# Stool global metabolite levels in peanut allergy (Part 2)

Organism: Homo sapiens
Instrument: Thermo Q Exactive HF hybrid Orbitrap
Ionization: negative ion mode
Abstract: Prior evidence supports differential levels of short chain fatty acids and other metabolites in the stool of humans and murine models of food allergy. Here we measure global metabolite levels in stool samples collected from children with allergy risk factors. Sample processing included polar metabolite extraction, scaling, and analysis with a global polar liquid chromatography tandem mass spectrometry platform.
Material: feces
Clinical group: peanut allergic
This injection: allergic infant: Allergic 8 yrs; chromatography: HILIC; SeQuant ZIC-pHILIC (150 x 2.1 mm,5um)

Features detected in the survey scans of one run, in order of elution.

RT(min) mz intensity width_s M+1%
3.15 375.291 6.0e7 17 26
3.15 156.115 2.7e6 13 14
3.15 297.113 2.7e6 12 17
3.15 248.129 1.9e6 13 16
3.15 485.327 1.7e6 19 34
3.15 261.178 1.1e6 23 35
3.15 212.141 1.1e6 22 23
3.15 433.332 6.5e5 19 26
3.15 226.157 6.5e5 19 30
3.15 225.149 5.0e5 23 31
3.18 214.145 3.4e6 11 7
3.18 155.107 6.2e5 15 13
3.18 248.170 5.8e5 22 35
3.18 260.171 4.9e5 30 -
3.18 275.131 4.5e5 24 35
3.18 165.979 3.6e5 13 -
3.18 187.088 3.4e5 20 -
3.18 375.159 3.4e5 13 27
3.18 227.122 3.1e5 11 -
3.18 421.296 3.0e5 17 -
3.21 389.270 7.5e6 13 17
3.21 245.936 3.3e6 11 4
3.21 213.104 2.9e6 15 23
3.21 471.348 2.6e6 20 29
3.21 89.023 2.5e6 39 -
3.21 143.107 1.2e6 11 -
3.21 227.129 9.6e5 9 -
3.21 305.118 8.8e5 17 17
3.21 329.233 4.1e5 15 21
3.21 452.278 4.0e5 16 -
3.21 342.240 3.5e5 16 -
3.24 210.113 4.2e5 14 -
3.27 247.163 2.1e6 20 25
3.27 232.101 6.1e5 12 -
3.27 438.262 3.9e5 18 28
3.27 335.198 3.7e5 12 -
3.27 449.327 3.0e5 33 40
3.30 234.113 3.5e6 10 -
3.30 403.270 1.8e6 14 21
3.30 313.108 6.9e5 16 21
3.30 246.155 5.1e5 28 -
3.30 211.145 4.4e5 14 -
3.33 187.007 1.9e6 10 4
3.33 495.333 3.6e5 28 32
3.36 297.171 3.3e7 14 36
3.36 595.350 4.6e6 12 31
3.36 277.156 9.8e5 12 14
3.36 301.156 6.8e5 12 18
3.36 391.427 5.0e5 10 26
3.36 211.133 3.6e5 25 23
3.36 255.124 3.5e5 16 -
3.36 783.576 3.4e5 10 54
3.39 391.286 7.2e7 14 25
3.39 296.164 2.0e7 14 34
3.39 200.129 1.1e7 11 6
3.39 129.091 7.3e6 9 4
3.39 593.335 6.0e6 12 33
3.39 234.110 1.0e6 14 32
3.39 379.213 8.3e5 11 21
3.39 591.319 4.9e5 14 39
3.39 142.099 4.8e5 11 -
3.39 234.155 4.6e5 21 -
3.39 448.306 3.7e5 12 24
3.39 238.108 3.2e5 11 -
3.41 305.187 2.1e7 9 14
3.41 487.343 2.5e6 14 29
3.41 295.156 1.5e6 11 28
3.41 164.978 7.8e5 9 -
3.41 233.147 6.3e5 16 31
3.41 269.176 5.1e5 23 -
3.41 391.148 4.0e5 16 23
3.41 194.988 3.3e5 9 -
3.45 199.076 1.4e7 13 9
3.45 243.171 4.6e6 9 7
3.45 220.098 3.4e6 9 14
3.45 303.171 3.3e6 9 11
3.45 93.033 5.3e5 13 -
3.48 218.085 1.7e6 9 -
3.48 112.963 9.9e5 5 14
3.48 263.140 3.5e5 17 -
3.51 182.045 2.2e7 9 4
3.51 235.117 7.3e6 9 20
3.51 405.264 1.1e6 13 23
3.51 220.138 9.0e5 9 23
3.51 208.128 6.5e5 13 30
3.51 337.177 4.5e5 11 -
3.51 314.208 3.1e5 11 -
3.54 115.075 2.5e7 9 3
3.54 129.055 1.8e7 9 2
3.54 186.113 8.7e6 7 5
3.54 112.963 7.4e6 14 2
3.54 319.166 1.8e6 7 14
3.54 285.113 1.2e6 9 21
3.54 343.212 7.0e5 9 31
3.54 164.112 6.1e5 9 -
3.54 255.160 5.6e5 15 16
3.54 304.161 5.4e5 9 41
3.54 163.104 5.1e5 13 -
3.54 225.112 5.1e5 11 -
3.54 327.217 4.6e5 11 -
3.54 330.203 4.1e5 11 -
3.54 441.285 3.9e5 11 -
3.54 344.150 3.6e5 11 -
3.54 219.131 3.1e5 13 -
3.54 609.328 3.1e5 9 -
3.54 317.150 3.1e5 9 -
3.54 68.984 2.9e5 16 -
3.57 112.984 6.2e8 14 2
3.57 149.060 2.6e7 8 4
3.57 68.995 2.2e7 9 0
3.57 226.978 8.3e6 8 -
3.57 227.128 5.4e6 10 7
3.57 229.155 2.6e6 11 10
3.57 407.280 2.4e6 10 21
3.57 305.168 1.6e6 9 39
3.57 321.181 1.3e6 10 20
3.57 204.069 8.0e5 11 -
3.57 611.344 7.5e5 10 39
3.57 202.128 6.5e5 10 24
3.57 307.166 5.1e5 10 -
3.57 303.153 4.2e5 10 -
3.57 176.113 3.4e5 7 -
3.57 196.093 3.1e5 11 -
3.57 241.144 2.9e5 13 -
3.60 174.985 1.2e7 16 2
3.60 113.006 7.9e6 10 -
3.60 206.082 2.3e6 11 14
3.60 323.161 1.2e6 16 16
3.60 305.150 4.2e5 11 -
3.60 503.338 3.5e5 11 14
3.60 69.005 3.4e5 13 -
3.60 489.322 3.2e5 24 50
3.60 127.075 3.1e5 14 -
3.60 234.629 3.0e5 8 -
3.60 128.083 3.0e5 8 -
3.64 146.024 8.1e5 17 -
3.64 112.972 5.4e5 11 -
3.64 193.086 5.0e5 23 -
3.64 250.108 3.3e5 23 -
3.67 113.006 5.4e6 9 -
3.67 113.270 5.2e5 14 -
3.67 112.700 5.2e5 14 -
3.70 172.097 7.0e6 32 4
3.72 144.045 8.5e5 13 -
3.75 113.006 2.8e6 5 -
3.75 134.006 2.2e6 19 5
3.75 132.045 4.1e5 13 -
3.80 131.070 5.1e7 31 -
3.80 113.007 1.6e6 9 -
3.80 112.963 1.5e6 9 -
3.82 165.055 2.2e7 26 6
3.82 121.028 2.7e6 11 3
3.85 131.097 6.1e5 6 3
3.85 101.078 5.4e5 4 -
3.85 131.043 5.2e5 33 -
3.87 150.001 4.4e6 11 4
3.90 132.074 2.7e6 26 -
3.92 84.008 3.4e5 47 -
3.94 165.978 1.2e6 13 6
4.01 154.087 3.7e5 26 -
4.03 101.078 1.2e6 11 -
4.03 101.041 9.0e5 9 -
4.03 100.985 3.2e5 21 -
4.06 319.082 5.1e5 19 18
4.08 101.078 1.1e6 6 -
4.08 115.039 7.7e5 25 3
4.12 101.042 1.2e6 8 -
4.18 329.103 4.7e5 23 -
4.21 135.044 8.4e6 35 4
4.21 101.078 1.7e6 10 -
4.21 190.054 1.4e6 44 -
4.25 121.029 4.8e5 8 -
4.25 103.064 2.9e5 27 -
4.27 180.015 4.3e5 26 -
4.29 91.054 6.0e6 35 4
4.33 101.060 1.3e8 44 6
4.33 215.140 3.5e5 56 18
4.42 101.042 1.4e6 10 -
4.46 315.124 6.3e5 53 -
4.49 101.079 1.1e6 8 7
4.51 101.041 1.5e6 9 -
4.53 158.082 1.8e6 42 6
4.53 101.078 1.2e6 5 -
4.55 121.029 1.1e6 25 5
4.57 149.027 7.5e6 32 2
4.57 138.019 2.0e6 25 -
4.59 101.078 1.1e6 5 -
4.59 117.077 3.2e5 14 -
4.61 101.078 9.6e5 7 -
4.63 101.042 7.9e5 11 6
4.63 131.071 4.6e5 6 -
4.63 117.032 3.2e5 16 -
4.65 114.935 3.1e5 12 -
4.67 101.041 7.3e5 10 6
4.69 117.032 3.4e5 21 -
4.76 117.055 2.7e7 32 5
4.78 100.985 3.7e5 58 -
4.80 117.078 3.4e5 16 -
4.87 83.013 3.0e5 16 -
4.89 198.077 1.1e6 44 -
